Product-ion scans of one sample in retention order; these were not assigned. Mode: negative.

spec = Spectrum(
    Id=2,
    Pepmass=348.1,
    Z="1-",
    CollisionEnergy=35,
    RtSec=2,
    peakList=[(207.0, 100), (304.0, 100), (290.9, 24), (305.0, 6), (208.1, 4)]
)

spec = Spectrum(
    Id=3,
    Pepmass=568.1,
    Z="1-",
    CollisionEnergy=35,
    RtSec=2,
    peakList=[(347.8, 100), (304.1, 18), (207.0, 16), (521.8, 4), (432.7, 4)]
)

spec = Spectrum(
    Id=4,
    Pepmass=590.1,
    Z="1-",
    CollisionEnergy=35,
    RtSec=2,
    peakList=[(448.8, 100), (304.1, 85), (532.0, 74), (207.1, 72), (522.9, 68), (533.0, 37), (449.9, 25), (542.7, 20), (522.2, 13), (521.0, 12), (496.9, 12), (305.1, 11), (454.9, 11), (530.8, 10), (519.7, 10), (390.9, 8), (460.9, 7), (208.1, 7)]
)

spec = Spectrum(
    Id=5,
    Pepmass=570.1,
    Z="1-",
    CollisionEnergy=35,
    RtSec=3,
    peakList=[(347.8, 100), (348.9, 32), (207.0, 19), (304.0, 15), (349.9, 9), (432.7, 6), (208.0, 5), (305.1, 5), (500.4, 4), (502.8, 4), (523.3, 4), (510.8, 3), (218.8, 3)]
)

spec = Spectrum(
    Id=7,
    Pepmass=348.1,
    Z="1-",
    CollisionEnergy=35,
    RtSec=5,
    peakList=[(304.0, 100), (207.0, 99), (290.9, 30), (305.1, 6), (278.8, 4), (208.1, 3)]
)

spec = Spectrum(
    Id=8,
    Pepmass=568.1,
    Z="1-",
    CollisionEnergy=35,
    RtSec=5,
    peakList=[(347.9, 100), (207.0, 20), (304.0, 16), (432.7, 8), (520.7, 7), (500.7, 7), (522.6, 5), (219.0, 5), (521.7, 4), (498.7, 4), (324.9, 3)]
)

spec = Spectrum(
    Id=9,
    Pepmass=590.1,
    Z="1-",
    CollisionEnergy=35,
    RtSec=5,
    peakList=[(522.8, 100), (304.0, 76), (531.9, 73), (207.0, 56), (522.1, 54), (448.7, 49), (520.4, 40), (532.8, 37), (545.6, 34), (305.0, 28), (543.7, 22), (454.8, 20), (497.0, 20), (544.6, 18), (571.5, 16), (542.9, 15), (449.9, 15), (572.7, 14)]
)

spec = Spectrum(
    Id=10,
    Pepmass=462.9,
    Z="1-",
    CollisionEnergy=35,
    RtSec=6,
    peakList=[(404.9, 100), (415.9, 16), (406.0, 15), (417.0, 10), (394.7, 9), (403.9, 6), (287.8, 5), (419.6, 4), (373.8, 4), (163.1, 4), (436.8, 4), (220.8, 4), (444.4, 3), (395.8, 3), (372.1, 3)]
)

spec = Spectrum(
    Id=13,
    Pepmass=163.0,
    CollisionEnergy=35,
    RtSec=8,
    peakList=[(162.9, 100), (124.9, 31), (126.9, 21), (119.0, 6), (118.3, 6), (126.0, 5), (117.0, 5), (94.9, 5), (134.0, 4), (145.8, 3), (132.0, 2), (71.9, 2), (144.2, 2)]
)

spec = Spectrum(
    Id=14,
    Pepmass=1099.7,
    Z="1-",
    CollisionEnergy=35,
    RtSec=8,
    peakList=[(1041.2, 100), (1030.3, 48), (1052.6, 29), (1053.8, 25), (1032.4, 14), (1042.8, 13), (1044.7, 13), (1055.1, 12), (562.3, 12), (1075.8, 11), (856.2, 10), (963.8, 10), (1002.6, 9), (693.5, 7), (857.2, 6), (1081.6, 6), (920.2, 5)]
)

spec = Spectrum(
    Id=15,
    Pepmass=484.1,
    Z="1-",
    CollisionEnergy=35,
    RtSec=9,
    peakList=[(437.9, 100), (415.9, 96), (416.9, 51), (437.2, 29), (438.8, 28), (414.9, 16), (348.9, 10), (347.9, 7), (465.8, 4), (281.1, 3), (424.8, 3)]
)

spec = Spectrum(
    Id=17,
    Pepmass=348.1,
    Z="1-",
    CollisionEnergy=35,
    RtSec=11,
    peakList=[(206.9, 100), (304.0, 98), (290.8, 31), (305.1, 6), (208.1, 5), (278.8, 4)]
)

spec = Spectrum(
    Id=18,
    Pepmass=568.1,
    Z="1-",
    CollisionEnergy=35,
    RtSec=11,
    peakList=[(347.8, 100), (207.0, 17), (500.8, 14), (304.0, 14), (521.8, 7), (521.0, 7), (522.9, 5), (348.7, 5), (498.7, 4), (510.8, 3)]
)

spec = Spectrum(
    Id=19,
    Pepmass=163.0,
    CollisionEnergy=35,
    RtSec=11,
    peakList=[(162.9, 100), (127.0, 38), (118.8, 29), (124.9, 26), (125.9, 9), (95.1, 5), (121.1, 3), (82.3, 3), (134.2, 2), (93.0, 2), (128.1, 2), (59.8, 2), (142.7, 2)]
)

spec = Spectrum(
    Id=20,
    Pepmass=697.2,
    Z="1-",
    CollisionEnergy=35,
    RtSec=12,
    peakList=[(599.3, 100), (347.9, 76), (600.3, 65), (593.3, 62), (638.8, 53), (619.0, 50), (538.1, 43), (640.6, 38), (303.9, 32), (654.0, 29), (653.1, 29), (650.8, 28), (628.8, 24), (649.5, 23), (601.4, 20), (651.6, 17), (560.8, 16), (592.6, 15)]
)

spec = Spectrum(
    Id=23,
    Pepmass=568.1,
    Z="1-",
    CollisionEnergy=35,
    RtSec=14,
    peakList=[(347.9, 100), (304.1, 22), (207.1, 20), (498.7, 10), (219.1, 8), (520.6, 6), (521.5, 5), (522.4, 4), (349.0, 4)]
)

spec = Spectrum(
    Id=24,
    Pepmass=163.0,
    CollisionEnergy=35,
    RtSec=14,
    peakList=[(163.0, 100), (118.9, 23), (125.0, 22), (127.0, 20), (126.2, 15), (145.0, 9), (128.0, 6), (94.9, 4), (136.1, 4), (99.9, 3), (142.9, 2), (132.1, 2), (137.1, 2), (82.0, 2)]
)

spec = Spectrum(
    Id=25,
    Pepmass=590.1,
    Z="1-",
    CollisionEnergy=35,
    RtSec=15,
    peakList=[(448.8, 100), (522.8, 98), (206.9, 95), (304.1, 83), (532.0, 80), (449.9, 46), (305.0, 37), (532.9, 36), (522.0, 33), (452.5, 27), (543.9, 26), (520.6, 24), (454.3, 23), (208.0, 21), (451.2, 17), (541.8, 15), (496.5, 13), (531.3, 13)]
)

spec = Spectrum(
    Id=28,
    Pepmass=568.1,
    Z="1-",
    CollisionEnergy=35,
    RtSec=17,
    peakList=[(347.8, 100), (207.0, 22), (304.0, 21), (521.8, 8), (498.7, 8), (349.1, 6), (500.6, 6), (520.6, 5), (432.6, 5), (218.9, 4), (522.8, 3)]
)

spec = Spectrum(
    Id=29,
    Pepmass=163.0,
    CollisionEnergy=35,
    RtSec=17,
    peakList=[(162.9, 100), (118.9, 38), (126.8, 34), (125.0, 26), (96.0, 5), (126.1, 4), (119.7, 2), (116.9, 2), (116.1, 2), (134.9, 2), (134.0, 1), (90.2, 1), (136.3, 1), (66.0, 1)]
)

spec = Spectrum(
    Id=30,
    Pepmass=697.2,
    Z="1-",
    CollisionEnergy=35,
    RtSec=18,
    peakList=[(599.5, 100), (593.1, 78), (347.8, 53), (600.5, 48), (653.1, 47), (619.2, 46), (640.7, 46), (538.0, 46), (304.1, 31), (207.0, 31), (628.5, 21), (650.6, 20), (594.2, 19), (649.5, 19), (494.2, 19), (475.8, 16), (232.8, 15), (270.3, 14)]
)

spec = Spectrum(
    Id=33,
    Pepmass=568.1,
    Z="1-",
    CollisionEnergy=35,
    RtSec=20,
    peakList=[(347.8, 100), (304.1, 18), (206.9, 13), (549.0, 11), (500.6, 8), (521.8, 8), (522.7, 7), (498.6, 7), (508.8, 4), (520.8, 4), (218.8, 3)]
)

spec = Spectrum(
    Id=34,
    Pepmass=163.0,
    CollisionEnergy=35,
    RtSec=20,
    peakList=[(163.0, 100), (125.0, 39), (127.1, 31), (118.9, 24), (126.4, 8), (134.9, 5), (143.0, 3), (119.9, 3), (93.1, 2), (147.8, 2), (131.9, 2), (121.1, 2), (118.0, 2), (136.0, 2), (117.0, 1)]
)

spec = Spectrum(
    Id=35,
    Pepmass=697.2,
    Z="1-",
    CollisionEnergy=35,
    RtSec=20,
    peakList=[(347.8, 100), (599.3, 92), (592.9, 66), (651.6, 39), (640.8, 35), (650.4, 33), (601.5, 32), (600.5, 31), (460.1, 27), (652.9, 25), (653.9, 23), (538.1, 21), (649.4, 19), (677.6, 19), (582.4, 18), (619.0, 18), (639.7, 17), (206.9, 16)]
)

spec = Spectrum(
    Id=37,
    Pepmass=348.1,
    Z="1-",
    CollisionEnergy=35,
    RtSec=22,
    peakList=[(304.0, 100), (207.0, 99), (290.8, 31), (305.1, 5), (208.0, 4), (278.9, 3)]
)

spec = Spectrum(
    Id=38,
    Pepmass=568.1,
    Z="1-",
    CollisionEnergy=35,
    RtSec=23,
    peakList=[(347.9, 100), (304.0, 18), (207.0, 18), (509.1, 5), (521.0, 4), (499.7, 4), (523.2, 4), (549.8, 3)]
)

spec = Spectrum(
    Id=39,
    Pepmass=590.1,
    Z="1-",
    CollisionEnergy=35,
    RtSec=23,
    peakList=[(522.8, 100), (531.9, 94), (448.8, 93), (304.0, 81), (207.1, 55), (305.0, 45), (522.0, 24), (543.9, 21), (542.9, 20), (463.0, 19), (496.8, 19), (449.9, 18), (520.7, 17), (533.0, 16), (208.1, 15), (454.5, 14), (218.7, 13), (452.8, 12)]
)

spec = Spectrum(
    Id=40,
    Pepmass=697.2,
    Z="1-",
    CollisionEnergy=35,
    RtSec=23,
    peakList=[(347.7, 100), (599.3, 88), (593.0, 67), (600.2, 52), (619.0, 46), (640.8, 35), (651.6, 34), (652.7, 32), (538.0, 30), (304.0, 24), (649.4, 18), (322.0, 17), (601.3, 17), (620.1, 16), (460.1, 14), (546.1, 12), (207.1, 12), (628.6, 12)]
)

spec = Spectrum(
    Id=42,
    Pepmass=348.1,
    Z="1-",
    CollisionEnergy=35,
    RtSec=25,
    peakList=[(207.0, 100), (304.0, 97), (290.9, 31), (305.0, 5)]
)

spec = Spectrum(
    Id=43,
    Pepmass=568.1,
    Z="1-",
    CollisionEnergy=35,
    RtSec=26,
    peakList=[(347.8, 100), (304.1, 20), (500.8, 20), (520.6, 10), (207.0, 9), (510.9, 7), (522.2, 7), (431.1, 5), (348.7, 5), (539.0, 3), (431.7, 3)]
)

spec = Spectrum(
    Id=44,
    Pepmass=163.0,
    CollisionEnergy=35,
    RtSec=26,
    peakList=[(162.8, 100), (126.9, 22), (124.9, 19), (119.0, 12), (120.1, 4), (125.9, 4), (116.9, 3), (136.1, 2), (115.8, 2)]
)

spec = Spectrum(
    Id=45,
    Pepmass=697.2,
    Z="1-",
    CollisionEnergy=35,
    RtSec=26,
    peakList=[(347.9, 100), (599.3, 79), (640.7, 74), (652.9, 64), (594.1, 50), (601.4, 49), (619.0, 44), (304.1, 43), (593.0, 37), (627.7, 36), (638.7, 33), (600.3, 29), (649.8, 23), (620.0, 23), (207.0, 23), (538.0, 22), (651.7, 19), (582.9, 15)]
)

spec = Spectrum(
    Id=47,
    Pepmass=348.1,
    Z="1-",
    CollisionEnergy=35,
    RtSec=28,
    peakList=[(304.0, 100), (206.9, 99), (290.8, 32), (305.1, 8), (208.1, 7), (278.8, 5)]
)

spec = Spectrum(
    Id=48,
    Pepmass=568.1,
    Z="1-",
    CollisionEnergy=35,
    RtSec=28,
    peakList=[(347.8, 100), (207.0, 19), (304.1, 16), (522.9, 5), (550.7, 5), (498.8, 5), (549.5, 5), (548.6, 5), (520.6, 5), (218.7, 4), (432.5, 4), (325.0, 3), (500.5, 3)]
)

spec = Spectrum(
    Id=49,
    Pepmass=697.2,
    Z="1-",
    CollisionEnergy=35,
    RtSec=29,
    peakList=[(599.4, 100), (347.9, 69), (619.0, 54), (652.9, 37), (593.1, 36), (601.3, 32), (538.0, 23), (638.0, 20), (640.3, 19), (207.0, 19), (641.0, 19), (650.9, 18), (651.9, 16), (600.5, 15), (654.1, 13), (620.0, 12), (679.3, 10), (649.8, 10)]
)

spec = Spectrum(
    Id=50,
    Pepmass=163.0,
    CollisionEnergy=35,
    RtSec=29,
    peakList=[(162.9, 100), (118.9, 25), (126.1, 19), (125.0, 13), (127.0, 10), (136.9, 3), (122.0, 2), (81.9, 2), (116.8, 2), (121.0, 1), (101.9, 1)]
)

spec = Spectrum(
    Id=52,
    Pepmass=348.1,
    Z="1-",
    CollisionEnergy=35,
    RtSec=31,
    peakList=[(304.0, 100), (206.9, 91), (290.8, 30), (305.0, 5), (207.9, 4), (278.9, 4)]
)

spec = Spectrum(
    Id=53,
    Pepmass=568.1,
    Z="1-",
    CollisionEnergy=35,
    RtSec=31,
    peakList=[(347.9, 100), (304.0, 33), (207.1, 16), (500.8, 10), (521.8, 7), (520.9, 5), (324.8, 5), (432.5, 5), (522.9, 4), (499.9, 4), (511.1, 3)]
)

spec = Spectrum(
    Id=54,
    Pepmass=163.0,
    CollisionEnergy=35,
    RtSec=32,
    peakList=[(162.9, 100), (118.8, 34), (125.0, 23), (127.1, 16), (117.8, 4), (145.0, 3), (132.0, 2), (136.0, 2), (98.0, 2), (99.1, 2), (95.7, 2), (119.7, 1), (125.8, 1)]
)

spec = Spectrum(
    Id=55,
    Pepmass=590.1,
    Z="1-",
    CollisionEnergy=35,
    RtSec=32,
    peakList=[(448.8, 100), (304.0, 85), (207.0, 61), (531.9, 59), (522.9, 50), (542.7, 26), (520.9, 22), (449.9, 15), (304.8, 12), (496.8, 12), (521.8, 10), (452.8, 9), (369.9, 9), (533.1, 8), (571.7, 8), (544.9, 8), (558.2, 6), (543.7, 6)]
)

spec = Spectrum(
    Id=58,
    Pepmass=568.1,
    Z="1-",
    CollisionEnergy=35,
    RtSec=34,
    peakList=[(348.0, 100), (304.1, 16), (207.0, 10), (500.8, 10), (432.4, 8), (521.1, 8), (499.8, 8), (521.8, 7), (508.9, 6), (498.8, 4), (477.9, 3)]
)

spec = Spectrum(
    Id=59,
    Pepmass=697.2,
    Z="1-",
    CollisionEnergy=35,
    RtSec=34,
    peakList=[(593.1, 100), (599.5, 96), (347.8, 80), (619.1, 74), (537.8, 73), (620.0, 58), (650.7, 54), (600.5, 53), (207.0, 43), (653.2, 41), (541.0, 38), (592.4, 36), (304.2, 34), (640.5, 32), (676.3, 32), (638.3, 27), (649.4, 25), (582.1, 25)]
)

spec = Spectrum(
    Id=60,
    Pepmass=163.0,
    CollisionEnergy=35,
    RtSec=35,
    peakList=[(163.0, 100), (127.0, 28), (118.9, 18), (124.9, 11), (116.9, 6), (117.8, 5), (128.1, 4), (131.9, 3), (134.1, 3), (125.8, 2), (84.2, 1), (90.8, 1), (116.1, 1), (143.1, 1), (134.8, 1), (144.0, 1), (90.0, 1)]
)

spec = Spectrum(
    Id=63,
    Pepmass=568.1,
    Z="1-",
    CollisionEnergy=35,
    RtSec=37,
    peakList=[(347.8, 100), (207.0, 21), (304.1, 21), (521.9, 14), (500.1, 7), (500.8, 5), (348.7, 5), (511.0, 5), (520.6, 5), (484.8, 4), (499.0, 4), (430.6, 3)]
)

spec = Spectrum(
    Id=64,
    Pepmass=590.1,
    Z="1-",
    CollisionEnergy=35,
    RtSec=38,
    peakList=[(448.9, 100), (522.8, 84), (304.1, 74), (532.0, 57), (207.0, 50), (520.6, 25), (496.8, 14), (545.0, 12), (354.0, 11), (542.8, 11), (449.8, 10), (561.7, 8), (305.1, 8), (545.8, 8), (350.9, 7), (501.9, 7), (348.9, 6), (571.6, 6)]
)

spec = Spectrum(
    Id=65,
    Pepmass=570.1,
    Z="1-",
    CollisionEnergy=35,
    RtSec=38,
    peakList=[(347.8, 100), (348.8, 31), (304.1, 14), (207.0, 12), (349.9, 9), (523.6, 8), (432.7, 6), (522.7, 6), (500.7, 5), (502.4, 5), (524.6, 5), (208.0, 5), (551.6, 4), (533.7, 4), (484.7, 3)]
)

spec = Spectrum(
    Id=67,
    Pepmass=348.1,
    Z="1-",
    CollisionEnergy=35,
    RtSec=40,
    peakList=[(207.0, 100), (304.0, 97), (290.9, 30), (305.1, 7), (208.1, 4), (279.0, 3)]
)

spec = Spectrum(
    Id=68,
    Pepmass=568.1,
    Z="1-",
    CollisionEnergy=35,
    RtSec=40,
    peakList=[(347.9, 100), (304.0, 18), (207.1, 14), (498.7, 9), (500.1, 7), (521.2, 7), (521.9, 5), (500.8, 4), (511.1, 3), (348.8, 3), (430.9, 3)]
)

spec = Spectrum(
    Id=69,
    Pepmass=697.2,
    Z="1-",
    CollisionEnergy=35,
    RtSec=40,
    peakList=[(599.3, 100), (347.9, 69), (593.0, 57), (653.1, 49), (619.1, 44), (206.9, 34), (538.0, 33), (628.5, 33), (600.3, 26), (494.1, 24), (640.9, 23), (594.1, 20), (601.2, 19), (583.2, 17), (287.2, 16), (651.5, 14), (678.4, 14), (654.2, 13)]
)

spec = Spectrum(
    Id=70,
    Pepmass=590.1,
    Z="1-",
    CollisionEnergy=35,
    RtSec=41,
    peakList=[(304.1, 100), (522.8, 95), (448.9, 87), (206.9, 67), (532.0, 60), (544.9, 23), (449.9, 20), (543.0, 20), (543.8, 16), (462.7, 15), (521.1, 15), (520.2, 14), (305.0, 8), (496.9, 6), (249.3, 6), (208.1, 5), (349.1, 4), (344.7, 4)]
)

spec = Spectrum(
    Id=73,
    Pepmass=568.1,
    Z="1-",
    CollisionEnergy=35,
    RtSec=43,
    peakList=[(347.8, 100), (304.2, 20), (207.0, 14), (521.3, 13), (499.7, 7), (349.1, 5), (218.9, 5), (522.7, 4), (348.5, 4), (546.5, 3)]
)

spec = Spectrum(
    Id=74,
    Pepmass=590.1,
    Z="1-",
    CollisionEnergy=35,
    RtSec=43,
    peakList=[(522.9, 100), (448.9, 99), (304.0, 92), (207.0, 85), (532.0, 82), (532.9, 56), (543.8, 44), (305.0, 27), (542.3, 26), (520.2, 26), (453.1, 25), (521.3, 20), (449.7, 18), (571.1, 18), (208.1, 17), (544.9, 13), (370.1, 12), (462.8, 12)]
)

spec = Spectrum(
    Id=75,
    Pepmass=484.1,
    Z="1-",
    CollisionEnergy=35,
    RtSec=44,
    peakList=[(437.8, 100), (415.9, 69), (416.8, 54), (438.9, 21), (348.8, 11), (414.8, 5), (348.1, 4), (436.7, 4), (280.7, 4), (354.7, 3)]
)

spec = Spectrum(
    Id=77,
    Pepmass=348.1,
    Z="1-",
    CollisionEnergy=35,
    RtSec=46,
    peakList=[(304.0, 100), (207.0, 97), (290.8, 33), (305.0, 6), (208.1, 4), (278.9, 4)]
)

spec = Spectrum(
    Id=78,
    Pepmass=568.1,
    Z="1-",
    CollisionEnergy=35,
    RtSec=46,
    peakList=[(347.8, 100), (207.0, 16), (304.1, 13), (500.7, 10), (523.0, 5), (498.5, 5), (520.6, 4), (521.9, 4), (219.0, 4), (511.0, 3), (499.8, 3)]
)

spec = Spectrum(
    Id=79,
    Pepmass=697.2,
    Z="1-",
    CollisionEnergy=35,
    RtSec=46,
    peakList=[(599.4, 100), (593.0, 67), (640.6, 46), (347.8, 39), (600.4, 35), (653.0, 34), (303.9, 32), (649.8, 31), (638.3, 30), (560.9, 24), (620.1, 23), (601.3, 22), (654.0, 20), (538.0, 18), (651.2, 18), (639.3, 18), (582.0, 15), (628.6, 15)]
)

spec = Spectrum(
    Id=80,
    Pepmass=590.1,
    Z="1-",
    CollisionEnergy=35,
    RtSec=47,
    peakList=[(304.2, 100), (531.9, 97), (448.9, 97), (522.8, 87), (207.0, 57), (520.7, 37), (450.0, 34), (544.4, 32), (532.9, 25), (542.1, 24), (496.9, 22), (497.9, 17), (207.9, 11), (305.3, 10), (349.0, 10), (464.7, 10), (218.9, 9), (278.8, 8)]
)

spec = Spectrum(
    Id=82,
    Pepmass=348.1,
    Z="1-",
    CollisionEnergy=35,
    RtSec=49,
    peakList=[(304.0, 100), (207.0, 95), (291.0, 28), (305.1, 5), (208.1, 4), (278.9, 4)]
)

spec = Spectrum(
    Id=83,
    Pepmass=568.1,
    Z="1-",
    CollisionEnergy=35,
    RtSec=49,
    peakList=[(347.9, 100), (207.1, 27), (304.0, 22), (348.9, 9), (498.8, 7), (500.8, 7), (500.1, 5), (521.9, 4), (522.7, 4)]
)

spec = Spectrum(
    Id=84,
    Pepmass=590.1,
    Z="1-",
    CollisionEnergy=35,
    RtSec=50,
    peakList=[(448.9, 100), (522.7, 90), (304.2, 90), (206.9, 74), (532.0, 64), (520.7, 37), (544.8, 29), (543.9, 23), (543.0, 23), (452.7, 22), (449.9, 17), (496.8, 14), (523.5, 12), (532.9, 11), (572.0, 8), (410.7, 6), (542.0, 6), (329.8, 6)]
)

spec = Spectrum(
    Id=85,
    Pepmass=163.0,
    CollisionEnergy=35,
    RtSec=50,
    peakList=[(162.9, 100), (127.0, 27), (118.7, 19), (135.0, 5), (144.0, 5), (88.7, 5), (124.9, 3)]
)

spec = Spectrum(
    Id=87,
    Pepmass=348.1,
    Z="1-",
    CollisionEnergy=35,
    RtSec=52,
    peakList=[(207.0, 100), (304.1, 96), (290.9, 31), (305.1, 5), (208.0, 4)]
)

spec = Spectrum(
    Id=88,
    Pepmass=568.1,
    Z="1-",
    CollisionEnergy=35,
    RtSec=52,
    peakList=[(347.8, 100), (207.0, 19), (304.1, 14), (322.9, 6), (520.9, 4), (508.8, 4), (349.1, 3), (219.0, 3)]
)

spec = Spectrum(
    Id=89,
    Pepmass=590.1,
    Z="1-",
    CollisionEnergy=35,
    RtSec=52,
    peakList=[(448.9, 100), (522.7, 83), (304.1, 78), (531.9, 70), (207.0, 64), (532.9, 40), (520.5, 32), (543.9, 28), (449.9, 26), (462.9, 18), (542.7, 16), (496.6, 14), (348.9, 13), (544.8, 11), (347.6, 10), (571.9, 7), (305.2, 7), (451.5, 7)]
)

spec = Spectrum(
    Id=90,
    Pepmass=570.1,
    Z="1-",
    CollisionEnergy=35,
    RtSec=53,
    peakList=[(347.9, 100), (349.0, 44), (303.9, 23), (207.1, 20), (350.0, 11), (522.7, 10), (502.6, 10), (500.3, 9), (510.9, 6), (524.7, 6), (523.7, 6), (501.8, 5), (500.9, 3)]
)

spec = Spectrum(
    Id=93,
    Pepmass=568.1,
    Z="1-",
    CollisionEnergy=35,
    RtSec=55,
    peakList=[(348.0, 100), (304.1, 26), (207.0, 21), (347.3, 10), (521.8, 10), (498.5, 8), (520.9, 7), (499.8, 6), (500.8, 5), (348.9, 4), (522.7, 4), (219.0, 4), (549.8, 3), (416.1, 3), (432.4, 3)]
)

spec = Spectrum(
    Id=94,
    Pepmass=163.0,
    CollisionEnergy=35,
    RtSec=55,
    peakList=[(163.0, 100), (126.9, 25), (125.0, 14), (118.9, 12), (127.9, 4), (105.1, 2), (89.9, 1), (103.0, 1), (145.3, 1), (85.9, 1)]
)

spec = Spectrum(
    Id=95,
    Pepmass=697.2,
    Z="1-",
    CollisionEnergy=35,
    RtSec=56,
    peakList=[(347.9, 100), (599.3, 86), (652.9, 85), (619.1, 68), (593.2, 55), (207.1, 39), (651.6, 37), (494.1, 35), (304.1, 31), (664.1, 29), (537.9, 29), (640.8, 25), (628.7, 25), (649.6, 25), (594.1, 22), (629.5, 22), (653.9, 21), (620.0, 20)]
)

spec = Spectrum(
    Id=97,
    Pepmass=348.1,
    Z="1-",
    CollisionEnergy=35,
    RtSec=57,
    peakList=[(304.0, 100), (207.0, 91), (291.0, 28), (305.1, 7), (208.1, 4)]
)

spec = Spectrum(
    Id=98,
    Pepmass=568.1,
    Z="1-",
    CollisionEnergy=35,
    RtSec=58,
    peakList=[(347.9, 100), (207.0, 23), (304.1, 13), (521.9, 7), (520.8, 5), (219.0, 3), (522.8, 3)]
)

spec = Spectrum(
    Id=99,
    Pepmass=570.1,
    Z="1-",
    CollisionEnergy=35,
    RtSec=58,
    peakList=[(347.7, 100), (348.8, 39), (207.0, 30), (304.1, 19), (500.7, 12), (349.8, 11), (502.8, 9), (432.7, 8), (523.0, 7), (510.7, 6), (434.9, 4), (305.1, 4), (501.6, 4), (209.2, 4)]
)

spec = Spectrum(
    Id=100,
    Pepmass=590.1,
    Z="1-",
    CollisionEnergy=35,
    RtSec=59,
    peakList=[(448.9, 100), (531.9, 85), (522.7, 85), (304.1, 81), (206.9, 66), (449.9, 24), (496.7, 19), (462.9, 19), (520.9, 18), (452.9, 13), (533.5, 11), (545.9, 11), (543.6, 10), (541.9, 10), (542.7, 10), (546.6, 9), (349.2, 7), (570.7, 6)]
)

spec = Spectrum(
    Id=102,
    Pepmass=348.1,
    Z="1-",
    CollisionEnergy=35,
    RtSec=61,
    peakList=[(304.0, 100), (207.0, 94), (290.8, 29), (305.1, 5), (278.8, 5), (208.0, 4)]
)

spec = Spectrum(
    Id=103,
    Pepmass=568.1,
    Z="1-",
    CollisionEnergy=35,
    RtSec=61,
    peakList=[(347.9, 100), (207.1, 24), (304.0, 21), (500.6, 12), (521.8, 8), (522.7, 7), (498.7, 4), (484.0, 3)]
)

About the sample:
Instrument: Thermo Scientific LTQ FT
